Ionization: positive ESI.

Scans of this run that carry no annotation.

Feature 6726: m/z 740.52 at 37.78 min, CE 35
m/z 599.45,1000

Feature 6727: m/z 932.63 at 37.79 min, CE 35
m/z 531.38,204; 561.27,179; 595.20,224; 653.24,1000; 654.46,796; 655.48,232; 695.61,357; 888.50,813

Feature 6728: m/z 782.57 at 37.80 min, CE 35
m/z 308.17,84; 330.24,80; 366.46,125; 449.39,171; 452.97,169; 475.40,135; 478.27,177; 490.29,126; 502.30,621; 520.09,329; 524.47,110; 553.32,730; 590.42,222; 594.69,161; 599.53,416; 610.49,257; 620.71,311; 622.40,140; 633.35,260; 656.46,236; 665.37,56; 675.62,338; 699.71,106; 708.30,801; 736.36,334; 739.22,118; 746.35,118; 764.36,1000

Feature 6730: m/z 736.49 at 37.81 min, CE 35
m/z 595.33,1000

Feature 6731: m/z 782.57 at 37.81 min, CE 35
m/z 364.23,117; 405.58,143; 446.03,217; 467.83,53; 502.37,500; 506.57,114; 520.34,771; 533.62,96; 585.16,74; 590.35,69; 599.18,53; 609.72,419; 628.09,229; 641.50,340; 660.25,106; 670.72,489; 677.36,156; 698.78,309; 699.67,173; 701.46,417; 720.94,462; 736.40,1000; 746.06,143; 750.87,194; 764.16,420; 765.13,293; 768.17,191

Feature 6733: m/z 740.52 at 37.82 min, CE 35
m/z 599.41,1000

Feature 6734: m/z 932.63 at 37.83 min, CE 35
m/z 304.53,119; 387.05,338; 394.17,484; 411.19,183; 474.47,428; 654.85,387; 676.00,546; 681.52,1000; 682.72,273; 683.42,880; 770.58,431; 808.70,155

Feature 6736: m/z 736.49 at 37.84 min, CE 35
m/z 595.33,1000

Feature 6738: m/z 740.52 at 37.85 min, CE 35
m/z 599.36,1000

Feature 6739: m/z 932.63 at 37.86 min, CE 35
m/z 392.86,243; 410.41,115; 541.26,520; 610.19,219; 612.14,650; 613.36,267; 652.89,156; 681.57,207; 683.58,272; 688.02,382; 770.49,1000; 813.45,382; 900.40,121

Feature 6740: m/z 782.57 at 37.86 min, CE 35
m/z 440.42,106; 451.22,120; 479.25,178; 502.33,872; 520.37,1000; 529.14,238; 540.00,208; 557.81,708; 599.42,528; 605.00,158; 609.68,388; 639.40,133; 641.75,184; 642.38,110; 645.20,200; 662.61,73; 684.45,58; 704.80,196; 707.79,229; 720.52,162; 723.23,327; 730.46,532; 736.27,274; 739.29,205; 745.23,238; 747.28,210; 764.37,392; 765.49,83

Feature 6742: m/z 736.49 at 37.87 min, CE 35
m/z 595.33,1000

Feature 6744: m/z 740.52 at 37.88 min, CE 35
m/z 599.42,1000

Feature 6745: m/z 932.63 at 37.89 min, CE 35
m/z 606.20,128; 647.37,830; 655.38,1000; 771.47,419; 900.19,902; 914.24,120

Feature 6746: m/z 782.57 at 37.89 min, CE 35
m/z 310.18,85; 379.88,166; 422.06,371; 438.34,58; 443.24,286; 472.38,58; 502.46,1000; 512.41,168; 520.47,373; 526.37,68; 626.33,213; 641.23,684; 676.74,167; 684.04,193; 693.94,196; 707.60,61; 708.43,149; 726.14,165; 729.26,220; 735.95,270; 736.56,48; 746.65,170; 764.41,206

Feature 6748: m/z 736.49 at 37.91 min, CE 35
m/z 595.39,1000

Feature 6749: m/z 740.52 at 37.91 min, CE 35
m/z 599.50,1000

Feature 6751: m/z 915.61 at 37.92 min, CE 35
m/z 335.23,765; 346.18,268; 595.26,728; 780.70,526; 817.40,831; 831.54,1000

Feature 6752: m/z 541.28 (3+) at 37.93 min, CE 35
m/z 456.31,24; 475.02,21; 491.32,210; 497.69,53; 498.42,20; 509.66,136; 524.64,21; 525.65,106; 582.93,48; 626.41,29; 679.69,67; 680.39,42; 728.12,22; 736.29,1000; 736.91,720

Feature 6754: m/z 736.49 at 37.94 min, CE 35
m/z 595.35,1000

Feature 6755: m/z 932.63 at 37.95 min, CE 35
m/z 275.28,148; 321.35,604; 602.10,615; 619.38,819; 638.21,569; 681.42,128; 689.24,162; 770.20,1000; 788.00,687; 824.14,198; 832.79,616; 873.39,714; 874.73,446; 875.78,583; 915.64,152

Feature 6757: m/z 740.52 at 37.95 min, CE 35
m/z 599.38,1000

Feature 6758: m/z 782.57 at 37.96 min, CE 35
m/z 334.14,173; 336.12,120; 425.23,135; 451.27,328; 457.11,93; 502.51,923; 504.47,266; 520.44,700; 540.29,146; 541.53,191; 553.69,258; 557.51,164; 558.68,306; 570.27,487; 576.60,387; 590.49,194; 599.42,469; 641.65,731; 684.45,111; 698.02,191; 699.44,67; 707.88,1000; 733.07,269; 736.11,766; 737.11,322; 738.36,151; 750.36,142; 764.28,316

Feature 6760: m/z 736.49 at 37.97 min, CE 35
m/z 595.35,1000

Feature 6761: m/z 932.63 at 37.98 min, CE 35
m/z 425.35,168; 443.28,230; 487.49,457; 514.20,690; 623.12,184; 650.20,212; 722.25,297; 752.49,159; 769.05,323; 770.25,1000; 852.34,288; 914.46,505

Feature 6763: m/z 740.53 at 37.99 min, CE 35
m/z 599.37,1000

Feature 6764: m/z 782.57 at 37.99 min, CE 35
m/z 335.43,325; 438.74,244; 451.32,80; 452.27,140; 466.98,223; 499.32,143; 500.39,145; 502.37,1000; 503.24,90; 520.19,553; 550.17,230; 571.03,61; 574.09,96; 596.22,336; 597.33,159; 599.64,170; 605.88,117; 641.19,137; 651.72,566; 663.18,340; 669.26,124; 673.03,72; 685.37,226; 707.71,259; 744.32,72; 746.29,208; 751.72,131; 764.44,495

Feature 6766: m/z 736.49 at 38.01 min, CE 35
m/z 595.37,1000

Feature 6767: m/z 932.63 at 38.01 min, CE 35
m/z 317.28,353; 416.97,208; 555.47,409; 593.40,279; 617.21,125; 654.31,1000; 747.59,281; 770.22,127; 812.47,252; 860.19,164

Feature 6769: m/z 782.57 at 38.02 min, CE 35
m/z 340.40,58; 404.24,268; 430.30,140; 497.91,42; 502.39,1000; 520.23,217; 531.37,70; 554.74,627; 555.74,160; 574.57,51; 602.25,115; 609.19,80; 610.68,76; 613.45,74; 620.33,196; 627.36,92; 640.42,111; 641.59,64; 669.32,112; 677.29,309; 684.53,169; 708.35,108; 709.06,97; 726.52,121; 735.97,287; 741.41,81; 750.16,103; 764.25,692

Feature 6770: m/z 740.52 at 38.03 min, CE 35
m/z 599.39,1000

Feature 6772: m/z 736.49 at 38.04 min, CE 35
m/z 595.34,1000

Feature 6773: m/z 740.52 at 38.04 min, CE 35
m/z 599.47,1000

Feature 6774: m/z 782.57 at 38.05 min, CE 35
m/z 323.08,160; 336.07,79; 403.10,70; 439.03,95; 469.16,35; 479.34,57; 484.17,44; 502.32,785; 504.54,106; 508.35,95; 511.21,54; 518.31,85; 520.17,502; 539.41,89; 578.25,79; 599.36,174; 602.53,216; 620.34,1000; 628.47,112; 638.88,50; 641.44,132; 700.73,139; 711.42,50; 731.71,61; 749.99,146; 759.62,147; 764.08,292; 765.34,85

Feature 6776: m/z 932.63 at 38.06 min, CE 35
m/z 335.02,409; 405.29,115; 654.15,82; 681.31,1000; 728.31,183; 800.15,162; 843.31,468; 890.81,320; 913.90,135; 915.44,446

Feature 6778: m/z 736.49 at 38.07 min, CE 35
m/z 595.41,1000

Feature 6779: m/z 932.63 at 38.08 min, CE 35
m/z 408.89,611; 424.33,122; 603.58,656; 631.32,167; 793.61,239; 802.27,228; 820.16,1000

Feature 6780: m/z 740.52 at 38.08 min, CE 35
m/z 599.39,1000

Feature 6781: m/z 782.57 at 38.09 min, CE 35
m/z 277.46,114; 335.41,34; 393.41,90; 439.40,570; 445.02,72; 446.35,81; 453.22,75; 502.42,533; 520.33,455; 540.51,168; 599.75,118; 602.29,590; 620.26,1000; 635.87,212; 641.05,186; 646.22,72; 666.62,93; 683.37,48; 684.33,119; 692.82,51; 694.41,36; 702.57,58; 718.60,60; 730.18,177; 736.30,231; 759.47,432; 764.30,267; 765.12,67

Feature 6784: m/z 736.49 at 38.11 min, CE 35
m/z 595.32,1000

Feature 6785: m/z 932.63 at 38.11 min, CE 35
m/z 274.39,257; 321.44,431; 361.39,893; 558.41,455; 653.42,689; 681.05,320; 752.23,1000; 770.07,404; 886.46,573

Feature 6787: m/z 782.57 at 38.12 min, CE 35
m/z 260.69,54; 367.30,44; 419.16,31; 439.28,180; 456.03,27; 457.31,49; 483.02,46; 491.39,33; 502.38,1000; 520.36,305; 590.36,32; 597.18,47; 599.34,74; 601.81,62; 602.41,327; 619.67,87; 620.31,527; 641.41,178; 670.22,80; 682.35,62; 719.58,36; 736.16,80; 746.84,104; 765.16,41

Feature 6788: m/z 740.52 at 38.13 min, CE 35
m/z 599.42,1000

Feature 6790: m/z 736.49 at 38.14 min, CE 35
m/z 595.44,1000

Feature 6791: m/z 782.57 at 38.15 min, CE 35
m/z 293.09,81; 314.18,104; 331.55,137; 352.42,395; 408.46,120; 439.24,444; 452.33,604; 456.58,389; 502.38,1000; 520.31,694; 521.05,121; 537.66,252; 541.88,81; 548.34,435; 571.92,219; 578.44,206; 602.48,910; 608.90,219; 620.34,522; 645.56,115; 651.55,104; 652.43,41; 723.02,87; 736.00,412; 760.27,246; 761.51,154; 764.44,189

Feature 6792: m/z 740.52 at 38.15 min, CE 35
m/z 599.39,1000

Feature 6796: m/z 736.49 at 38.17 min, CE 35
m/z 595.32,1000

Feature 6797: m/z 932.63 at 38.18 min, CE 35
m/z 293.28,389; 519.44,188; 609.26,496; 653.41,423; 654.12,194; 655.46,969; 704.07,316; 770.48,775; 815.13,188; 846.54,1000; 914.52,408

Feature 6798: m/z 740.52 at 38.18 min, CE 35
m/z 599.35,1000

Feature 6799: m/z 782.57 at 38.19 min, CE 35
m/z 311.98,65; 318.39,64; 329.19,142; 425.34,148; 438.82,122; 454.57,27; 499.19,167; 502.33,1000; 520.32,472; 571.54,35; 583.62,71; 599.60,27; 606.04,127; 609.53,140; 620.28,105; 640.67,32; 643.00,126; 651.31,303; 708.38,208; 709.81,181; 721.33,59; 736.20,147; 761.93,111; 763.32,91; 764.50,160

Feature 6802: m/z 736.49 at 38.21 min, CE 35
m/z 595.36,1000
